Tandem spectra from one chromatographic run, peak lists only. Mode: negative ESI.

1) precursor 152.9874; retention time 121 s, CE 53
152.9876 | 512
147.0440 | 48
142.9330 | 50
100.8644 | 52
96.9611 | 363
95.9535 | 53
80.9654 | 352
79.9577 | 1000
68.9202 | 50

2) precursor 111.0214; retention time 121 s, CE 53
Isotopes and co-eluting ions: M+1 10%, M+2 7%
111.0213 | 1000
91.9758 | 157
69.5954 | 139
58.6266 | 117

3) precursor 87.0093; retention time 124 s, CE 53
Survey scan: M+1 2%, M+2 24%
87.0096 | 1000
81.2647 | 430
77.7440 | 456

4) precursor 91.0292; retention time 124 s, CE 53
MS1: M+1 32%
91.0294 | 1000
77.0433 | 64
57.0820 | 51
54.5381 | 63

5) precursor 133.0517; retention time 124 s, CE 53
133.0518 | 1000
119.0209 | 122
91.9746 | 172
75.0087 | 220
72.9932 | 292

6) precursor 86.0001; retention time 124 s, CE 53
86.0003 | 1000
78.8878 | 207
56.9212 | 164
52.0317 | 173

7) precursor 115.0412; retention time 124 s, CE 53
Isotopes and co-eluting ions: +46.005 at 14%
104.5666 | 903
84.5493 | 893
83.8201 | 955
80.2937 | 1000
78.9703 | 995
78.8187 | 724
75.6712 | 788
68.7611 | 795

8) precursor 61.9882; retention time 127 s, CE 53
61.9883 | 1000

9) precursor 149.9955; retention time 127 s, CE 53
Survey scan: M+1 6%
149.9961 | 903
137.6877 | 857
120.2449 | 858
96.6458 | 1000
84.8354 | 810
58.1270 | 785
53.6874 | 737

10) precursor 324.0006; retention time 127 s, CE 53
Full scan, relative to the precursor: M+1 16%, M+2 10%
323.9997 | 858
310.8347 | 197
269.3179 | 203
244.0445 | 1000
243.9830 | 161
238.8537 | 182
229.0206 | 953
210.0575 | 192
202.0338 | 804
200.0203 | 253
188.0061 | 190
175.9428 | 159
102.0358 | 381
79.9578 | 166
73.0097 | 149

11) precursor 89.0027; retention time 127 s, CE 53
87.0093 | 703
71.0139 | 1000

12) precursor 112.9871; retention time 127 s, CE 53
108.1746 | 146
93.0034 | 143
82.2174 | 144
73.1330 | 128
71.1844 | 129
68.9959 | 1000
59.9162 | 124
52.1330 | 147

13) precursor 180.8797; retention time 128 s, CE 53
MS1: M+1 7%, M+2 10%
180.8792 | 243
120.9606 | 44
116.9359 | 126
114.9375 | 59
59.9713 | 97
57.9755 | 1000

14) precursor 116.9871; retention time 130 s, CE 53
73.0297 | 1000
55.0187 | 149

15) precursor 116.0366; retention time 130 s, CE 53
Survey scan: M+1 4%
116.0365 | 113
99.0715 | 41
93.0851 | 45
74.0250 | 1000
72.0457 | 127

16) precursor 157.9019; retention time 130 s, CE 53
157.9023 | 396
131.9227 | 109
122.8413 | 54
100.0103 | 45
99.9269 | 1000
91.9758 | 48
87.9056 | 47
57.9755 | 542

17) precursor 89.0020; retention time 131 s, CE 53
87.0094 | 496
71.0140 | 1000

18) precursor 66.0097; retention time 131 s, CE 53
66.0098 | 1000
55.9193 | 36
50.3205 | 35

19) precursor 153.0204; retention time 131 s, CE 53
153.0210 | 247
115.0638 | 180
109.0309 | 361
108.0230 | 1000
96.9612 | 250
91.9740 | 194
79.9578 | 616

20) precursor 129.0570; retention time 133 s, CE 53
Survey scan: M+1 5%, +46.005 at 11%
103.2172 | 1000
86.8088 | 885
85.3256 | 920
72.1145 | 861
62.8570 | 918
55.8284 | 923
51.6789 | 771

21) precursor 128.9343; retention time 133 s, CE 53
73.5136 | 1000
67.1440 | 830
66.6758 | 803
63.1491 | 827
51.8451 | 713
51.5741 | 820
50.6046 | 693

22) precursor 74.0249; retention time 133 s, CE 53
74.0250 | 1000
56.0221 | 116
54.6948 | 78

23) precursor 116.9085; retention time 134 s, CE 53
73.0297 | 1000
55.0187 | 172

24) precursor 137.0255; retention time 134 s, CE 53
137.0255 | 160
117.1181 | 77
93.0354 | 1000
65.0397 | 65
50.0168 | 57

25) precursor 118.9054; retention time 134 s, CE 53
108.5632 | 581
91.9758 | 1000
58.1613 | 591

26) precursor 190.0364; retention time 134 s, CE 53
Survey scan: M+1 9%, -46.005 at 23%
132.0464 | 1000
128.0369 | 888
127.1242 | 713
103.0671 | 738
91.9777 | 811

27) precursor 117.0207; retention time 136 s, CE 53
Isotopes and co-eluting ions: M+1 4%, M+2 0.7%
117.0207 | 55
73.0296 | 1000
55.0187 | 131

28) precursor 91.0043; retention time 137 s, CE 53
56.2243 | 975
54.1253 | 860
52.1591 | 1000
51.7338 | 820
50.5375 | 909

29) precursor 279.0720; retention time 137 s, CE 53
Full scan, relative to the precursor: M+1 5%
180.7807 | 891
112.2439 | 1000
96.5971 | 850
96.4212 | 889
94.2981 | 913
78.3969 | 728
68.2551 | 754
57.5293 | 700
57.4353 | 709
51.9524 | 689
50.5164 | 624

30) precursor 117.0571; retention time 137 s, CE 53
73.0296 | 1000
55.0187 | 153

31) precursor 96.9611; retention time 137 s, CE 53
96.9612 | 1000
79.9578 | 311
59.1405 | 12
54.8725 | 11

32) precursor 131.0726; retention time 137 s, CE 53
131.0730 | 1000
99.4586 | 269
91.9762 | 278
85.0662 | 649
58.6854 | 245
53.6306 | 213
53.2434 | 240

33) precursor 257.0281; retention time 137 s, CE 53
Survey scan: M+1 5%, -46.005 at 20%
178.0884 | 1000
91.9753 | 210
79.9577 | 247
68.8845 | 138
58.0296 | 608

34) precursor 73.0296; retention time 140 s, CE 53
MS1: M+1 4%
73.0297 | 1000
55.0187 | 161

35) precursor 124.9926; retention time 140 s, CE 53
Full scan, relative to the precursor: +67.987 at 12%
124.9927 | 265
96.9611 | 1000
79.9577 | 228

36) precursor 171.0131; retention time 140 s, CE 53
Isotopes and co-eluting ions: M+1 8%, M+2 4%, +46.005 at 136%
171.0130 | 597
122.7281 | 34
107.0515 | 110
79.9577 | 1000

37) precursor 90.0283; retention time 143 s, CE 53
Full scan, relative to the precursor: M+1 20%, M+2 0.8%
90.0285 | 1000
86.8426 | 15
78.7949 | 17
72.8237 | 17
72.0173 | 43
60.5999 | 15
60.5968 | 19

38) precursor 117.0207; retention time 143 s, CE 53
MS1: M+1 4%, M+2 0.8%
91.9756 | 242
90.0255 | 135
81.9889 | 153
74.0329 | 1000
73.0297 | 337
61.9139 | 134

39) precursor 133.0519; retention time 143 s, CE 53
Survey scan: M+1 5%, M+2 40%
107.0515 | 594
99.9269 | 1000
91.9723 | 405
89.0251 | 715
83.0319 | 316
79.1130 | 290
76.0802 | 299
68.0917 | 288

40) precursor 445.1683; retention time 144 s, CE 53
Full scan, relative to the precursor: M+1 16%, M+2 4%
376.7621 | 168
375.9829 | 140
222.0813 | 831
186.9790 | 144
155.8219 | 144
106.9822 | 241
79.9576 | 1000

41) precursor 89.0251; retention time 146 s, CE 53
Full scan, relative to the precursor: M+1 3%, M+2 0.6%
89.0251 | 1000
87.0095 | 18
71.0139 | 25

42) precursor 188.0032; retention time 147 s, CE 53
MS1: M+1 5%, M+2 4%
188.0033 | 295
116.0521 | 31
108.0469 | 1000
107.0390 | 224
79.9577 | 908

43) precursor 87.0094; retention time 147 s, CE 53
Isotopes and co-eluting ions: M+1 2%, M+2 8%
87.0094 | 1000
82.1678 | 204
62.2923 | 189

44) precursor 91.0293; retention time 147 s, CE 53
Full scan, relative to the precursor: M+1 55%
91.0292 | 1000
88.0478 | 107
75.0114 | 125
73.1702 | 112
71.6153 | 116
63.4483 | 117
54.7543 | 87
54.7150 | 101

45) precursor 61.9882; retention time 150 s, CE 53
61.9883 | 1000

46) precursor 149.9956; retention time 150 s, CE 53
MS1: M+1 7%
149.9958 | 1000
131.1956 | 438
106.0058 | 739
65.6043 | 418
64.2999 | 406

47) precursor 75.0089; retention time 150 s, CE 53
75.0090 | 1000
72.0176 | 79
57.5947 | 100

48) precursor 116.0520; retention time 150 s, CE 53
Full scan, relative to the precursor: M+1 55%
116.0520 | 1000
99.9274 | 102
98.7570 | 68
75.4386 | 78
74.0249 | 414
64.1597 | 66

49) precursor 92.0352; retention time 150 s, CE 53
92.0355 | 1000
86.6481 | 195
83.1264 | 184
70.2441 | 190
60.5042 | 161
54.7972 | 177
53.3134 | 172
50.3375 | 173

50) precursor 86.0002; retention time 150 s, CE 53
86.0000 | 1000
76.0587 | 150
65.8036 | 161
56.9179 | 143

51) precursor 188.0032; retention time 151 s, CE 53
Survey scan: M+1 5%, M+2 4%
115.9222 | 204
109.0502 | 992
109.0434 | 137
109.0307 | 138
108.0481 | 108
108.0421 | 251
97.8777 | 67
80.9571 | 124
79.9577 | 1000
62.0496 | 70

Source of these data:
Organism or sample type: Rattus norvegicus
Instrument: Thermo Q Exactive Orbitrap
Preparation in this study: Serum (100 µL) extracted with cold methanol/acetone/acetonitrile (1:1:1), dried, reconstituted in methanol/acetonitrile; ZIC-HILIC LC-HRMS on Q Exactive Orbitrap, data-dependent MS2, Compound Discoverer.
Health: control (group housed)
Time: 3 weeks treatment
Treatment: fluoxetine
Dose: 15 mg/kg/day
Material: serum
Study: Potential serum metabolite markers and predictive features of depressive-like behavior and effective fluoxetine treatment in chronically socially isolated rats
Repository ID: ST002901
